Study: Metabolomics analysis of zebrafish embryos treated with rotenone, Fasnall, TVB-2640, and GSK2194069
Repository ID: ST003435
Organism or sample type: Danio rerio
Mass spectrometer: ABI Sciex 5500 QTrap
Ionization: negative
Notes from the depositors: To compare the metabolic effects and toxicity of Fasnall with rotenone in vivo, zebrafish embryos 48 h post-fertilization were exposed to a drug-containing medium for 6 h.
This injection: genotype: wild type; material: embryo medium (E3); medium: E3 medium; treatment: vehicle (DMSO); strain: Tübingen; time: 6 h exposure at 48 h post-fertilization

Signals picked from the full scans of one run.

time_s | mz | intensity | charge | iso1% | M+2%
49 | 227.202 | 1.7e3 | - | - | -
81 | 253.217 | 3.2e4 | - | - | -
83 | 255.230 | 4.8e4 | - | - | -
83 | 269.249 | 1.0e4 | - | - | -
85 | 227.202 | 1.4e4 | - | - | -
90 | 143.108 | 4.5e4 | - | - | -
117 | 227.202 | 1.7e3 | - | - | -
146 | 227.202 | 1.7e3 | - | - | -
148 | 88.052 | 8.9e3 | - | - | -
155 | 71.014 | 1.8e2 | - | - | -
159 | 73.030 | 4.4e4 | - | - | -
178 | 59.015 | 7.3e4 | - | - | -
180 | 71.014 | 1.0e3 | - | - | -
182 | 87.009 | 8.8e4 | - | - | -
190 | 44.998 | 1.4e6 | - | - | -
200 | 59.014 | 5.6e5 | - | - | -
202 | 62.033 | 1.4e6 | - | - | -
225 | 147.045 | 8.1e2 | - | - | -
285 | 120.012 | 2.3e4 | - | - | -
342 | 120.012 | 5.9e4 | - | - | -
342 | 99.009 | 3.2e3 | - | - | -
347 | 102.056 | 3.2e3 | - | - | -
373 | 120.012 | 2.9e4 | - | - | -
373 | 128.035 | 6.8e2 | - | - | -
383 | 102.056 | 3.3e3 | - | - | -
388 | 88.040 | 2.9e3 | - | - | -
388 | 128.035 | 3.7e2 | - | - | -
390 | 120.012 | 4.5e4 | - | - | -
408 | 120.012 | 3.6e4 | - | - | -
412 | 102.056 | 2.0e3 | - | - | -
422 | 120.012 | 2.2e4 | - | - | -
427 | 120.012 | 1.4e4 | - | - | -
435 | 120.012 | 1.7e4 | - | - | -
436 | 88.040 | 1.0e3 | - | - | -
438 | 115.004 | 1.3e4 | - | - | -
438 | 71.014 | 3.3e3 | - | - | -
440 | 71.014 | 3.5e3 | - | - | -
485 | 71.014 | 3.3e3 | - | - | -
486 | 73.033 | 4.8e3 | - | - | -
490 | 173.009 | 2.0e3 | - | - | -
491 | 111.009 | 2.5e4 | - | - | -
517 | 115.004 | 1.0e4 | - | - | -
613 | 87.009 | 1.5e3 | - | - | -
